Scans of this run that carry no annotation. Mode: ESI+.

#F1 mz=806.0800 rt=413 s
184.074 17
502.339 7
503.337 3
506.358 6
663.950 5
747.505 5
763.457 5
786.600 4
787.588 3
806.075 100

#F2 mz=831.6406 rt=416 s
184.074 12
185.078 1
603.537 16
648.533 1
648.572 4
744.584 58
772.557 9
773.646 2
831.646 100

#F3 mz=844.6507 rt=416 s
184.074 13
786.602 100
844.642 37

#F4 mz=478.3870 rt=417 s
88.114 100
478.387 58

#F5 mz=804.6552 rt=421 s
184.072 14
746.604 100
804.654 24

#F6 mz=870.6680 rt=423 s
184.074 10
812.615 100
870.663 30

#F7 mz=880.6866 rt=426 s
184.074 10
534.528 4
609.343 3
763.604 8
763.619 2
778.548 2
797.605 3
821.626 3
822.635 100
880.686 30

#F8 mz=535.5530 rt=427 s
252.268 9
253.273 9
264.270 91
265.273 100
270.279 2
282.280 14
283.284 13
505.520 7
517.517 25

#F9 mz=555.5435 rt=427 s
253.270 5
264.267 11
265.273 30
266.275 22
267.278 7
284.287 3
519.527 10
535.529 9
537.531 100
555.546 21

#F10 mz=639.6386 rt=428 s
88.114 35
264.271 5
283.259 2
516.507 2
534.523 19
552.531 8
566.247 1
622.319 2
622.403 2
639.640 100

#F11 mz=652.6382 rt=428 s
101.111 25
264.268 24
265.270 15
337.270 9
339.281 8
517.521 8
534.529 30
535.533 100
553.516 7
553.546 19

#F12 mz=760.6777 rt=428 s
125.001 3
184.074 100
185.077 27
742.627 8
758.211 4

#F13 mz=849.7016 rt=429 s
184.073 27
185.077 2
762.597 100
790.617 3
791.626 15

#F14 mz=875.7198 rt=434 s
184.074 10
788.616 100

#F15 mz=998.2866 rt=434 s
281.057 6
341.017 11
355.070 21
371.099 15
429.085 13
445.115 19
503.101 10
921.632 14
963.240 16
998.290 100

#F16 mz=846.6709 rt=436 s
184.073 24
788.614 100

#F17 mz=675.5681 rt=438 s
59.064 23
184.070 12
596.237 6
675.562 100

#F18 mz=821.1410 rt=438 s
184.074 100
749.553 16
762.571 21
762.602 33
763.606 31
774.571 28
775.593 14
807.603 16
807.638 59
808.643 50

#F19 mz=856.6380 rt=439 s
184.073 13
219.174 2
220.175 1
761.521 1
786.530 1
786.598 1
796.610 1
798.632 31
848.655 1
856.642 100

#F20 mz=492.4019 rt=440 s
88.110 3
101.110 5
102.107 3
102.129 100
149.031 3
307.109 6
363.175 10
391.265 3
419.235 9
475.298 40

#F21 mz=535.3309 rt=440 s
235.057 2
264.266 1
265.281 2
291.110 14
329.177 3
441.293 5
479.273 10
518.433 7
535.327 100

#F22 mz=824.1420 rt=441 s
184.074 100
185.076 7
626.585 6
644.589 8
764.592 11
806.652 16
810.605 9
811.617 6
811.667 21
814.632 33

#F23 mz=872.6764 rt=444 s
184.074 12
814.631 100

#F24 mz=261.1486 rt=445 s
98.977 100
99.980 31
140.003 27
141.005 26
141.042 24
158.999 18
159.031 28
160.036 39
200.061 20
201.051 12

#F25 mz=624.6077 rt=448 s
59.065 18
309.288 6
338.270 6
339.291 4
518.514 3
571.562 7
589.519 10
606.595 15
607.568 8
624.607 100

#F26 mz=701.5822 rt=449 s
59.063 13
184.075 18
311.127 3
339.292 5
524.460 7
581.527 19
603.513 4
616.496 5
701.584 100

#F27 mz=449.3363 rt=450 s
59.063 58
162.946 5
262.247 3
262.258 2
350.345 2
410.309 11
417.982 2
419.311 50
419.812 2
449.339 100

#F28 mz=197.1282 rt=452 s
113.038 30
152.930 6
155.080 39
155.977 18
197.125 100

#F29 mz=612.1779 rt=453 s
313.273 35
314.277 44
315.280 24
337.270 25
338.276 31
339.279 31
357.069 23
576.502 56
577.510 100
612.180 94

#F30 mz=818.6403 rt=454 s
184.073 34
371.225 7
633.580 32
635.531 11
656.625 9
759.529 23
759.609 5
760.582 100
762.575 8
814.695 6

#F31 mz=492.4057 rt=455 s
102.128 100
251.060 5
307.113 15
363.176 15
391.298 5
409.220 5
411.094 9
419.239 20
475.297 48
492.404 58

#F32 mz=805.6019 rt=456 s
143.154 100
184.073 23
385.278 60
386.278 67
420.324 35
420.342 16
421.326 25
643.625 17
664.568 41
787.665 22

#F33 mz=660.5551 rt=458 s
185.134 4
199.146 4
203.179 6
269.225 10
287.240 17
339.290 100
361.275 13
625.515 62
643.532 58
660.553 95

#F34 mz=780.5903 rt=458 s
294.316 1
307.298 1
389.304 38
392.290 17
512.311 3
639.572 12
721.455 1
762.584 2
778.103 1
780.586 100

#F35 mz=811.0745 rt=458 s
184.073 18
587.616 5
626.590 23
627.584 63
627.639 4
628.601 6
750.576 10
751.577 100
752.586 13
808.078 3

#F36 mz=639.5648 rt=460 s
337.276 7
338.278 9
339.285 31
340.289 36
341.295 27
342.300 16
604.530 100
621.602 6
622.538 25
639.568 97

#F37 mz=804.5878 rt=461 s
184.074 2
385.275 20
413.268 3
414.268 3
420.324 14
508.282 2
621.488 1
663.574 7
745.479 2
804.586 100

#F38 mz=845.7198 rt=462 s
184.074 16
787.669 100
845.719 27

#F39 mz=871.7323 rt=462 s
184.073 16
811.657 2
812.565 2
813.684 100
871.738 15

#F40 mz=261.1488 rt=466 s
88.117 33
98.975 100
99.982 17
140.002 34
141.003 37
159.036 52
159.999 12
160.039 27
201.059 13
201.093 47

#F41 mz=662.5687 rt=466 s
262.253 6
289.251 8
337.272 13
339.289 49
363.289 35
365.303 15
627.530 56
644.594 23
645.546 57
662.568 100

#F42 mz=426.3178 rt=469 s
88.113 1
104.111 1
136.930 1
162.946 13
184.076 2
222.020 4
262.255 9
409.280 1
417.316 18
426.319 100

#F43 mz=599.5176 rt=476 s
59.063 24
231.104 2
313.265 3
325.273 5
564.520 11
599.511 100

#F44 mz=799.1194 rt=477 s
149.021 17
150.023 3
167.034 15
184.072 38
391.285 100
392.271 17
392.287 17
617.513 21
799.115 40

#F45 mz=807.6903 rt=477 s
184.073 1
387.287 3
388.292 4
420.320 2
421.321 2
624.623 6
666.592 2
748.505 1
748.615 16
807.687 100

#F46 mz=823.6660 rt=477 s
640.598 10
764.591 21
821.030 1
823.663 100

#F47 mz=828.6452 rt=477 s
184.072 100
185.075 11
640.591 8
645.488 7
666.640 11
764.589 8
768.554 4
785.543 10
810.687 10
811.487 4

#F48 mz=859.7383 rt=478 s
184.073 17
758.566 3
772.612 2
796.670 5
799.631 4
800.628 3
801.683 100
814.669 3

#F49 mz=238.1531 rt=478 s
84.081 40
98.976 20
127.090 11
139.089 16
154.099 42
179.084 18
196.099 28
196.147 100
203.093 19
221.156 20

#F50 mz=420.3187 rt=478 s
88.115 17
162.945 19
312.999 22
325.039 51
337.177 11
337.217 31
355.087 13
402.150 12
411.331 16
420.319 100

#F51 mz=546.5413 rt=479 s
89.064 6
133.086 4
151.097 40
280.308 4
333.299 3
347.314 2
403.222 3
529.377 7
529.519 2
546.547 100

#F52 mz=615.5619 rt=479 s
285.235 4
313.271 4
315.284 8
316.284 4
340.285 5
341.300 6
578.511 13
579.527 4
580.529 100
615.566 42

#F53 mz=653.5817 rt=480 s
59.064 27
88.114 4
236.236 2
338.282 3
379.286 2
576.578 5
617.582 2
618.578 2
635.590 8
653.579 100

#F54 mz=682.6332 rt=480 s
88.113 24
383.297 6
552.322 4
577.575 4
595.584 5
609.395 8
646.622 8
664.635 13
665.460 26
682.624 100

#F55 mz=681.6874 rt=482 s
59.063 19
60.083 5
88.113 5
495.268 7
496.265 19
552.317 4
552.335 13
607.397 4
608.396 30
664.459 100

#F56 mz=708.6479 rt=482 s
88.077 2
88.113 82
89.115 4
263.254 3
551.319 4
603.589 13
621.601 7
663.456 12
691.585 3
708.647 100

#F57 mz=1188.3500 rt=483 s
59.065 1
823.660 4
878.146 2
1128.653 6
1188.361 100

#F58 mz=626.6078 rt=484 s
286.268 1
313.278 1
327.289 20
339.290 19
340.359 2
590.564 1
591.531 31
608.591 3
609.550 1
626.601 100

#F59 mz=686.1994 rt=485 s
342.030 5
343.014 9
355.066 10
357.071 12
429.080 9
429.112 5
431.092 9
653.125 7
668.609 5
686.200 100

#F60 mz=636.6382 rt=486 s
59.062 5
264.269 35
337.272 13
339.294 13
600.606 13
601.512 24
618.619 100
619.584 7
619.625 5
636.634 93

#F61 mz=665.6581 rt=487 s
338.280 11
339.290 13
340.293 14
365.306 12
366.309 16
367.321 11
368.325 16
602.594 10
630.553 100
648.566 31

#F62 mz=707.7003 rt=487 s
59.063 6
88.113 29
321.204 5
451.340 3
590.595 7
647.492 6
647.553 6
672.581 4
690.616 6
707.701 100

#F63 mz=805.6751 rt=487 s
143.155 3
184.071 10
185.075 4
413.274 6
414.269 8
415.268 4
622.488 6
746.470 2
788.515 3
805.682 100

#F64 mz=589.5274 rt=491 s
59.064 46
74.096 2
369.357 34
370.358 49
571.545 22
572.465 8
589.519 100

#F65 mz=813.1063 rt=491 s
184.074 100
264.269 20
265.264 23
632.609 13
632.633 35
787.627 19
787.657 63
788.548 15
794.709 10
809.658 15

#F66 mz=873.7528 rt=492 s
184.072 16
810.680 3
815.698 100
873.747 18

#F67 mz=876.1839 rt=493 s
184.072 65
692.595 23
693.597 17
778.608 12
816.593 83
817.604 100
817.700 15
837.670 24
838.688 37
846.159 32

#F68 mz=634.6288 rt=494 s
236.239 2
238.253 3
250.253 31
264.269 5
268.264 4
586.594 3
598.593 10
616.603 100

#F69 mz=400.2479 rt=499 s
74.096 3
88.114 100
338.974 2
356.013 8
383.286 11
400.252 88

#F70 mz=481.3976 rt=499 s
88.114 49
89.115 39
90.122 11
301.159 4
361.049 2
394.244 13
413.271 36
481.403 100

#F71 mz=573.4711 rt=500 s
59.063 13
182.126 1
314.282 3
383.312 2
412.357 2
490.289 7
538.525 8
556.430 2
573.466 100

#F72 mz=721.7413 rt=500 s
88.113 100
262.254 10
264.269 6
580.534 10
586.593 4
598.593 5
604.605 15
616.605 55
622.611 7
634.610 22

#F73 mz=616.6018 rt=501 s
262.252 19
313.271 5
314.277 8
328.290 4
341.304 4
342.310 8
343.317 6
581.538 40
598.586 4
616.595 100

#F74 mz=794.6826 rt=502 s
184.071 1
252.268 1
264.267 13
282.283 1
577.516 1
614.619 5
616.635 2
632.629 3
792.125 1
794.683 100

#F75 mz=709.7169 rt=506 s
88.114 38
264.269 4
586.586 2
604.600 22
622.612 9
632.618 1
709.716 100

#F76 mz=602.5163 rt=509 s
88.079 2
88.113 47
170.115 2
212.146 3
357.252 2
369.346 11
441.382 2
537.240 2
585.444 3
602.517 100

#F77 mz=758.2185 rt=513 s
184.073 3
207.032 1
221.086 3
281.051 14
341.016 7
355.070 5
415.038 5
429.088 6
503.106 11
758.221 100

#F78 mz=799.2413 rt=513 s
59.064 10
149.023 3
184.074 7
261.146 4
280.164 1
391.274 3
391.285 12
392.287 16
748.517 1
799.246 100

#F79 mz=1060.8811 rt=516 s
308.297 3
413.267 7
670.608 100
1043.815 7
1060.883 47

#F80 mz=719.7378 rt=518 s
88.113 25
282.280 4
600.602 11
614.606 4
618.621 42
632.623 8
632.644 15
659.609 8
684.604 4
719.735 100

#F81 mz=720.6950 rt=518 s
59.063 5
88.113 5
369.351 2
579.534 14
605.546 4
619.618 8
619.654 2
621.627 2
644.631 3
720.694 100

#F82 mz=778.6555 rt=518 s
221.049 14
461.290 9
473.328 29
491.338 7
658.595 5
713.581 6
725.610 14
743.619 94
761.645 8
778.658 100

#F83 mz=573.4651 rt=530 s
59.063 11
191.070 4
209.134 1
348.183 4
348.191 2
461.297 4
522.295 2
556.438 1
556.520 2
573.471 100

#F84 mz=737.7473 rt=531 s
88.114 44
264.268 5
614.623 3
632.633 31
650.644 12
702.580 1
735.402 1
737.747 100

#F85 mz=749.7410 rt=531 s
264.269 21
282.281 3
432.350 3
433.356 5
614.620 9
632.633 100
650.644 30
749.749 23

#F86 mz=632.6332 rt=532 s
252.269 8
264.269 52
282.280 13
368.389 3
602.622 5
614.622 19
630.616 1
632.631 100

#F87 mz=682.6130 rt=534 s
255.215 8
283.241 10
367.334 62
383.317 9
385.348 100
609.399 10
647.595 8
664.654 24
665.458 31
672.624 15

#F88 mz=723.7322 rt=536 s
74.100 4
88.113 14
89.117 3
264.271 3
607.388 3
608.574 6
632.632 22
650.642 10
663.437 5
723.740 100

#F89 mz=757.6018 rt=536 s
184.075 11
282.279 14
361.263 3
361.278 5
656.627 7
672.627 69
675.656 5
695.624 4
740.512 20
757.600 100

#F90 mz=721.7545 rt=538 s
88.114 34
266.284 1
397.270 1
451.218 1
580.535 2
616.641 2
634.648 13
658.650 2
686.619 1
721.753 100

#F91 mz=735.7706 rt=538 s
59.062 2
102.129 37
184.071 2
436.351 3
438.367 3
602.518 4
634.648 17
636.650 4
718.602 2
735.767 100

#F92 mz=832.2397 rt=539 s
184.072 2
221.084 4
281.051 7
341.019 3
355.070 22
415.039 3
429.089 4
503.106 4
577.124 2
832.238 100

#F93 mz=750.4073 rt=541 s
88.113 6
709.381 100
750.407 11

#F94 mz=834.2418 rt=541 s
184.075 3
221.082 3
281.049 4
341.017 2
355.070 12
356.071 6
357.068 8
429.086 3
505.115 2
834.237 100

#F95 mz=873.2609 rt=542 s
59.066 10
184.076 10
185.067 1
185.089 2
611.525 2
786.565 7
786.608 52
813.556 2
843.074 2
873.258 100

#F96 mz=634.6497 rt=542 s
265.269 1
266.179 1
266.285 15
268.300 1
284.294 2
368.389 6
616.637 21
617.606 1
617.637 1
634.648 100

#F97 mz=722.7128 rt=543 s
59.063 8
88.111 1
369.352 1
425.357 1
451.225 1
579.540 2
607.566 5
646.646 2
704.699 1
722.713 100

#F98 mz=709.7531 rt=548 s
88.113 37
370.356 24
371.352 20
429.371 35
622.641 12
646.645 25
674.603 29
674.628 12
691.680 12
709.745 100

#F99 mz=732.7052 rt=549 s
88.113 12
184.074 2
337.275 1
369.353 1
370.356 1
547.328 1
696.592 1
697.602 2
715.599 1
732.700 100

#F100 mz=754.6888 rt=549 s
88.114 20
184.073 2
551.505 7
613.551 4
667.677 4
672.627 4
696.590 3
696.662 2
719.601 8
754.688 100

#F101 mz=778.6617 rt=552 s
221.048 13
237.044 3
461.294 5
473.330 22
696.595 15
713.577 3
725.615 7
743.619 75
761.631 9
778.658 100

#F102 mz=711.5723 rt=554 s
343.224 3
369.349 11
370.356 13
411.342 1
412.352 1
496.445 1
524.471 1
648.567 2
693.627 4
711.565 100

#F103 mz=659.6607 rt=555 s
360.352 7
361.355 8
641.632 100

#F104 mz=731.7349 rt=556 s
59.064 1
74.098 12
88.114 2
102.126 2
102.136 2
184.073 18
347.338 1
671.599 6
731.731 100

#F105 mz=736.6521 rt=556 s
179.003 5
431.282 11
437.364 8
439.381 7
463.382 7
521.455 5
549.481 6
701.574 22
719.591 5
736.642 100

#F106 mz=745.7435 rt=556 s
88.077 3
88.113 62
184.072 3
604.536 5
663.525 2
687.567 5
687.586 2
687.648 2
710.616 5
745.745 100

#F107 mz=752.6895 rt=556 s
88.113 23
361.278 4
369.351 2
392.281 4
469.262 1
611.531 1
692.505 2
711.361 2
734.745 1
752.689 100

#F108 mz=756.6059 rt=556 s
184.074 2
337.242 11
365.141 1
397.302 1
416.305 1
636.536 1
696.588 16
697.484 1
697.596 1
756.604 100

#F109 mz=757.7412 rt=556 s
100.113 21
184.074 6
337.238 6
338.236 5
501.498 3
503.102 3
697.593 28
739.744 3
740.496 3
757.740 100

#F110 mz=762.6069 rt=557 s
184.071 20
463.377 39
465.396 80
491.407 29
517.430 29
545.458 18
547.477 40
573.484 25
601.518 42
680.624 100

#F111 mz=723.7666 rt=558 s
59.064 2
88.113 33
608.567 4
618.651 2
636.663 10
660.662 5
663.455 3
678.674 2
688.635 4
723.768 100

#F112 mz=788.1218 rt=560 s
184.073 9
483.654 24
484.662 27
485.665 13
491.412 13
599.500 10
611.879 20
612.884 12
771.659 6
788.119 100

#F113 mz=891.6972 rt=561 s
578.525 2
590.488 3
591.483 3
592.499 4
599.510 3
603.521 2
604.535 5
856.748 10
874.740 3
891.704 100

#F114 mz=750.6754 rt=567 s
88.113 91
451.386 15
477.395 17
479.414 16
505.423 12
549.490 100
550.564 8
563.508 9
715.581 8
715.752 7

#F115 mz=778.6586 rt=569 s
221.047 16
237.042 3
461.292 7
473.330 28
713.577 4
725.609 11
743.620 100
760.648 4
761.631 11
778.656 99

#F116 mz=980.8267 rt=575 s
291.232 7
429.089 2
655.493 11
963.727 100

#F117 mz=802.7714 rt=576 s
264.268 18
502.500 16
503.407 3
505.427 5
520.510 5
522.525 6
545.456 3
601.523 14
784.755 100
802.763 45

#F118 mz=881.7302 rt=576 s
59.062 3
575.501 2
587.506 3
796.652 11
821.579 1
821.664 5
822.620 1
823.670 2
864.678 2
881.730 100

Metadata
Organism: Homo sapiens
Study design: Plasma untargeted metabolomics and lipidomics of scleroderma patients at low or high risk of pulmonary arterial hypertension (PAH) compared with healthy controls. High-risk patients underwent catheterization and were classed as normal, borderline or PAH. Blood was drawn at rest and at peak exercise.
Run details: material: plasma; treatment: peak exercise; method: reversed-phase LC-MS, positive mode, QTOF; clinical group: scleroderma with PAH
Study: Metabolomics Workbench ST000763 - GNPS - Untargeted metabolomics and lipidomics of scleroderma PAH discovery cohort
